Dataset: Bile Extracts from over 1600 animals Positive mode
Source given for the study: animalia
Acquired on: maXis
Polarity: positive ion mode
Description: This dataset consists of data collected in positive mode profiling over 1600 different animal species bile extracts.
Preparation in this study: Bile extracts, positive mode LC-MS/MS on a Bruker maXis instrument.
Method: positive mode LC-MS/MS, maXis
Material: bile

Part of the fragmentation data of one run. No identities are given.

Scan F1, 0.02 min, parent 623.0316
540.006 100
623.033 99
477.990 44
558.018 35
393.973 25
455.988 22
475.990 19
415.973 18
413.978 15
541.007 11
351.960 10
457.980 10
331.955 9
289.947 8
478.989 8
125.996 6
353.957 5
373.964 5
416.961 5
333.948 5
395.969 5
559.021 5

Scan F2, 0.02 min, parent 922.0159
922.012 100
789.996 3
695.946 3
884.031 3
341.921 3
643.996 3

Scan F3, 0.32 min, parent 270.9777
135.007 100
134.026 18
156.048 16
105.000 15
137.044 9
158.044 7
203.061 7
124.085 6
138.094 6
160.089 6
134.957 5
184.113 5
133.073 5
116.072 5

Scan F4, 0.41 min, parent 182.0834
180.090 100
153.042 60
110.041 57
148.044 35
136.078 32
107.054 20
123.048 20
135.034 19
119.053 19
95.057 17
137.085 15
122.066 12
162.075 9
136.042 7
163.083 6
168.030 6
154.047 6
118.074 6
147.060 6
165.062 5
168.009 5
120.057 5

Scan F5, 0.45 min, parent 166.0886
103.060 100
120.086 100
121.089 12
104.064 8
164.087 4

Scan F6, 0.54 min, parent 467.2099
245.102 100
159.032 26
352.047 24
242.110 11
187.024 10
323.045 9
246.100 7
191.971 7
190.010 7
166.066 7
281.052 7
133.057 6
242.090 6
275.140 6
112.046 5
137.021 5
160.031 5
281.009 5
245.022 5

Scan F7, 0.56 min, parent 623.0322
540.007 100
623.031 85
477.989 41
558.015 29
393.970 26
475.992 23
455.989 21
415.971 15
331.958 13
413.976 12
351.961 10
541.012 9
269.937 9
457.980 8
287.950 7
373.970 7
333.951 7
289.941 6
353.955 6
559.023 6
291.942 6
395.969 5

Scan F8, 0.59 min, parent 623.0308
540.006 100
623.029 96
477.986 40
558.017 37
393.973 22
455.987 22
475.994 20
413.975 17
415.972 13
541.013 12
351.963 10
331.957 10
289.939 6
478.993 6
204.975 6
353.958 5
559.017 5
457.987 5
269.940 5
539.876 5
274.931 5
395.965 5

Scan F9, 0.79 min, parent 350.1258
174.092 100
175.101 15
133.106 14
147.079 14
163.117 13
149.099 12
161.105 9
136.131 7
121.072 6
251.136 5
175.078 5
136.086 5
134.106 5
118.091 5
314.115 5
288.079 4
151.085 4
146.069 4
189.086 4
188.009 4
192.041 4
262.955 4

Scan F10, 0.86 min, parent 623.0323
540.006 100
623.032 85
477.990 41
558.014 35
475.995 26
393.969 23
455.987 21
413.979 15
331.955 14
415.976 14
541.008 13
351.960 12
289.944 9
478.985 6
457.984 6
353.957 6
290.929 5
559.023 5
333.951 5
287.947 5
329.958 5
292.927 5

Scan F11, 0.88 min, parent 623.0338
540.007 100
623.033 83
477.988 38
558.018 31
393.971 22
455.991 21
475.992 21
413.977 16
415.974 15
331.952 13
541.011 12
351.963 10
289.946 7
478.985 6
457.981 6
353.954 5
269.939 5
290.929 5
291.937 5
287.945 5
395.965 5
125.995 5

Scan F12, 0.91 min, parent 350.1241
174.095 100
161.101 18
133.107 17
175.098 10
163.116 9
147.085 9
135.088 6
147.069 5
145.103 4

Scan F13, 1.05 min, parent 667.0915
622.035 100
623.028 30
540.007 22
354.090 7
622.971 7
621.860 6
152.027 6
95.043 6
393.987 5
393.957 5
421.230 5

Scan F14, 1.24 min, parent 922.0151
922.016 100
394.098 4
367.076 3
677.956 3
790.988 3
303.088 2
539.084 2
299.112 2
325.970 2

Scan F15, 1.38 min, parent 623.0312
623.031 100
540.006 99
477.988 39
558.015 35
475.991 24
393.971 23
455.989 20
413.977 15
415.973 15
541.001 13
331.955 11
289.942 10
351.959 9
125.996 6
287.951 6
395.968 6
353.961 6
457.987 5
557.947 5
290.930 5
333.949 5
373.965 5

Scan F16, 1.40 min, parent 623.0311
540.006 100
623.034 96
477.989 45
558.017 34
393.970 24
475.991 22
455.991 21
415.972 16
413.977 14
541.010 13
331.952 13
351.961 12
289.943 8
457.980 7
353.951 6
478.987 6
395.967 6
269.940 5
373.965 5
287.949 5
311.947 5
125.996 5

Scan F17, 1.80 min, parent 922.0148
922.009 100
622.036 7
789.992 7
431.142 5
281.112 5
424.135 4
98.043 4
293.100 4
148.131 3

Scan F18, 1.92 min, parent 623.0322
540.005 100
623.034 96
477.989 38
558.021 36
393.972 27
475.995 23
455.989 22
413.977 17
415.971 15
331.955 14
541.008 14
351.962 12
289.944 9
457.981 8
478.987 7
353.957 6
329.961 6
269.936 6
373.968 5
291.936 5
287.949 5
125.997 5

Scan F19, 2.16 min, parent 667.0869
622.035 100
623.007 12
539.999 12
623.045 11
293.095 8
239.030 8
621.758 7
453.137 7
346.038 7
621.895 7
166.076 6
431.133 6
478.003 6
245.944 5
131.043 5
355.066 5

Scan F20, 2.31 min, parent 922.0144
922.022 100
400.139 5
431.133 5
410.073 4
281.108 4
411.068 4
622.005 4
341.099 4
252.081 4
318.104 4
545.960 4
335.114 4
346.101 4

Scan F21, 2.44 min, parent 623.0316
540.007 100
623.031 89
477.988 40
558.015 34
393.970 23
475.993 20
455.986 18
415.975 14
413.972 13
541.009 12
331.953 11
351.961 9
289.944 8
457.977 7
329.960 5
373.970 5
287.952 5
559.020 5
353.956 5
478.992 4
291.938 4
391.975 4

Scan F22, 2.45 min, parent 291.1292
273.125 100
227.121 37
245.134 22
274.133 15
135.085 13
214.110 13
199.126 11
273.049 11
255.111 10
186.114 10
291.127 9
246.127 9
227.080 9
163.076 8
199.106 8
244.116 7
181.088 6
147.098 6
187.128 6
232.122 6
185.107 5
211.091 5

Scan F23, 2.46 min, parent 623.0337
540.006 100
623.033 91
477.988 36
558.016 36
393.971 25
455.987 23
475.991 22
413.976 16
415.968 15
541.008 13
331.953 13
351.959 9
457.985 9
289.945 8
353.953 6
478.991 6
395.965 6
269.936 5
290.930 5
287.949 4
329.962 4
373.964 4

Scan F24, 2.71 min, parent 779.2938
225.111 100
401.140 47
226.115 10
402.144 8

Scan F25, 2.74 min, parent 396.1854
149.100 100
167.108 97
107.092 52
121.107 49
216.090 36
141.023 25
150.104 24
217.093 14
127.079 14
185.117 13
131.090 12
105.077 12
109.071 11
301.117 10
240.097 9
113.063 9
95.050 9
139.114 9
222.091 9
159.037 8
140.987 8
218.113 8

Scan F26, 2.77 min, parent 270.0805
190.125 100
174.093 23
148.079 21
175.098 15
191.130 13
161.092 9
159.120 7
134.067 6
187.114 6
160.080 5
163.081 4

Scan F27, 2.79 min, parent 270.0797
190.125 100
148.081 18
191.126 17
174.097 17
160.076 12
187.114 11
161.084 11
134.064 10
145.105 6
175.106 5
173.100 5
146.071 5
162.093 4
270.078 4

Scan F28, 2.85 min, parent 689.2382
338.103 100
320.092 46
356.109 38
191.110 33
148.009 16
339.102 13
316.118 11
378.095 7
357.113 7
321.098 6
338.020 5
163.118 5
340.098 5

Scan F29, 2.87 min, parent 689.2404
338.103 100
320.094 51
356.114 38
191.110 30
339.109 12
148.008 12
316.119 10
163.114 9
321.096 8
357.121 7
378.080 7
358.128 6
340.109 6
292.095 5
338.030 5
191.078 4

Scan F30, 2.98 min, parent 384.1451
148.006 100
191.072 46
209.082 28
219.139 14
262.180 12
210.087 11
163.071 10
192.075 10
367.147 9
152.035 9
172.088 9
212.066 9
225.114 8
171.034 8
143.076 8
181.094 7
198.045 7
178.130 7
187.078 7
255.094 7
191.026 7
197.075 7

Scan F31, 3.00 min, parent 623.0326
540.006 100
623.031 92
477.988 41
558.016 37
393.973 25
475.993 24
455.985 21
413.978 15
541.008 15
331.954 14
415.966 13
351.958 11
457.982 9
289.941 7
287.948 7
353.951 5
395.963 5
333.949 5
269.939 5
478.985 5
373.960 5

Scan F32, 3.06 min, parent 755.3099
191.146 100
217.124 76
342.137 54
235.134 44
360.147 32
233.119 26
189.129 19
192.148 12
358.130 11
324.122 10
343.144 9
218.125 9
361.144 8
205.124 7
378.159 6
175.108 6
236.132 6
376.141 5
235.080 5
382.126 5
364.119 5
207.138 4

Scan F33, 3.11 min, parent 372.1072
148.010 100
312.047 60
187.039 24
189.091 16
161.099 15
150.002 12
186.057 10
203.106 9
313.062 9
149.008 8
143.076 8
178.086 7
192.076 7
311.997 7
223.087 7
221.123 6
228.098 6
219.139 6
147.111 6
207.139 6
159.097 6
145.103 6

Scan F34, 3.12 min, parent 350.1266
137.064 100
165.058 70
126.027 24
138.068 10
166.063 10
290.068 9
197.086 7

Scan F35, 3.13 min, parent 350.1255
137.064 100
165.057 87
126.028 29
198.088 23
197.083 15
138.069 10
290.065 8
166.060 7
109.072 4
199.087 4

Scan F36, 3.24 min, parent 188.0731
117.062 100
132.084 65
131.078 40
160.079 33
118.065 18
169.035 18
159.073 18
130.071 17
132.059 15
105.073 12
115.056 12
133.059 9
151.029 8
188.074 7
133.038 7
167.062 7
103.059 6
134.062 6
107.077 6
106.074 6
119.082 6
143.085 6

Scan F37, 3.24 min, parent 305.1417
227.121 100
133.107 16
133.068 14
133.056 13
175.118 13
228.120 13
135.081 13
147.117 11
105.077 10
131.089 10
151.112 10
97.037 8
189.076 7
212.099 7
214.103 7
107.087 6
199.118 6
241.103 6
199.082 5
206.116 5
228.091 5
170.065 5

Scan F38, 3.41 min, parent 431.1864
255.154 100
167.111 14
256.164 13
107.092 10
199.115 10
166.052 9
130.047 8
255.077 8
190.130 7
123.086 7
217.127 7
235.148 7
239.096 7
148.009 7
161.102 7
165.072 7
257.067 7
223.117 6
306.080 6
173.131 6
235.113 6
175.112 6

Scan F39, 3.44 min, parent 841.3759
301.118 100
255.113 49
302.121 18
283.108 9
256.117 8

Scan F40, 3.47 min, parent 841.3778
301.118 100
255.113 57
302.122 21
283.110 9
256.119 8

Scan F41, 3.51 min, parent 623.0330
540.005 100
623.033 92
477.988 37
558.017 30
393.970 23
475.994 19
455.985 19
413.978 16
415.969 13
541.012 12
331.955 11
351.959 8
457.987 6
395.965 6
289.943 5
353.959 5
559.023 5
329.955 4
391.975 4
290.926 4
269.938 4

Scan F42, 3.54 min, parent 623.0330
540.007 100
623.033 96
477.990 48
558.017 38
393.971 24
475.993 24
455.989 21
413.977 16
331.954 15
415.971 14
541.012 13
351.954 13
353.961 8
290.929 7
457.984 6
289.943 6
291.938 6
245.938 5
352.945 5
395.955 5
125.995 5
373.971 5

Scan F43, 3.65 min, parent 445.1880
269.082 100
269.188 85
121.070 76
365.229 42
185.132 41
163.117 36
147.120 36
169.104 30
171.121 28
197.138 27
145.109 22
209.132 21
270.196 19
293.196 19
251.179 19
149.137 18
131.090 17
311.204 17
175.112 17
161.129 16
155.091 16
267.178 16

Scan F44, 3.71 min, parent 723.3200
219.141 100
344.152 48
191.146 18
220.142 17
345.154 9
346.153 5

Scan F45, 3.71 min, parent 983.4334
347.221 100
365.233 29
541.263 20
311.200 20
348.225 20
345.203 19
329.214 16
363.211 13
269.188 12
445.187 9
542.273 9
293.192 7
366.235 6
311.133 6
327.198 5
523.249 5
347.154 5
539.248 5
281.191 5
312.202 5
346.211 4
622.031 4

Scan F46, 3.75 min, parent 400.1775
130.055 100
253.126 15
163.022 11
227.120 10
222.090 7
151.029 6
237.129 6
219.130 6
237.152 5
205.115 5
165.091 5
109.105 4

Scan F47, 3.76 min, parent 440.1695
440.167 100
152.035 25
293.117 24
239.086 22
257.095 16
311.144 16
403.135 15
363.195 15
352.159 14
353.136 14
267.139 14
225.113 13
229.095 12
264.108 12
261.147 11
163.114 11
420.149 11
197.136 11
121.031 10
265.167 10
308.170 10
342.269 9

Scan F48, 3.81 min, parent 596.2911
401.341 100
436.375 98
402.346 33
437.377 32
161.136 13
257.225 10
135.123 8
175.153 8
149.134 7
243.211 7
215.184 7
383.330 6
438.377 6
189.168 6
147.121 5
291.229 5
152.111 5
251.205 5
403.350 5
240.109 5
225.184 5
319.265 4

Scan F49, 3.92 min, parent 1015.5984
464.281 100
480.277 30
465.285 29
482.289 18
481.279 10
466.285 9
462.267 7
483.297 5
498.288 4

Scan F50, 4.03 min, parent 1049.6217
417.335 100
464.282 95
482.292 55
497.291 40
418.338 27
500.302 24
465.286 24
498.291 23
985.665 20
480.277 19
483.295 17
986.668 12
435.346 12
952.659 9
399.323 8
499.292 8
501.301 7
516.299 7
481.279 7
905.705 7
934.652 6
466.285 6

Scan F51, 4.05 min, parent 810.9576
417.335 100
399.325 32
418.338 30
497.293 19
400.328 8
475.339 7
498.293 6
419.342 6
479.280 4

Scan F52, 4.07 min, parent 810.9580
417.334 100
399.325 32
418.338 32
497.290 16
400.329 9
498.296 6
419.340 6
475.336 5

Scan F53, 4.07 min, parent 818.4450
417.335 100
418.338 30
399.324 29
497.292 16
400.329 9
498.293 5
419.341 4

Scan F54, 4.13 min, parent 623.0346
623.030 100
540.007 99
477.990 41
558.014 31
475.993 24
393.970 23
455.986 19
413.971 17
415.972 16
541.007 13
331.953 13
351.960 8
457.984 7
289.944 7
478.985 6
290.928 5
329.957 5
373.963 5
125.996 5
559.022 4
353.956 4
333.950 4

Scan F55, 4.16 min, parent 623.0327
540.006 100
623.032 99
477.989 38
558.017 36
475.992 25
393.970 20
455.985 18
413.977 13
415.974 13
331.952 13
541.010 10
351.961 10
457.982 7
289.941 6
478.988 5
559.020 5
290.929 5
329.957 4
395.967 4
269.937 4
391.976 4
287.947 4

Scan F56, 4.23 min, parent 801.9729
417.335 100
418.338 30
497.291 17
399.324 15
419.342 5
498.294 5
400.328 5

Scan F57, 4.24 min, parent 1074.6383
417.333 100
497.291 47
985.669 39
418.337 35
986.671 23
475.339 18
498.294 14
1007.647 12
550.345 12
470.382 11
399.324 10
435.341 10
967.659 10
555.294 10
1008.653 9
987.670 9
1065.618 9
419.340 9
905.709 7
968.668 7
1066.630 6
453.356 6

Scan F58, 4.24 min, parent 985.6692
417.335 100
418.337 38
399.323 23
400.309 6
497.296 6
419.341 5
435.343 5
400.337 5

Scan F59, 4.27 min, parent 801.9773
417.334 100
418.338 31
497.291 18
399.324 15
498.295 6
419.341 5
400.330 5

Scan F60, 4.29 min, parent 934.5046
130.055 100
221.155 35
384.180 23
366.172 11
417.332 8
131.057 7
253.127 7
402.190 6
385.189 6
164.042 6
222.158 5
237.139 4

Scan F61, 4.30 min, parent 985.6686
417.337 100
418.340 30
399.324 18
497.293 6
400.333 6
419.335 5

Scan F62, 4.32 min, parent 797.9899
417.335 100
418.337 28
497.291 19
399.324 15
498.296 5
419.342 4
400.328 4

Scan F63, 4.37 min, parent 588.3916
508.435 100
509.438 35
510.425 5
571.263 4
135.122 4
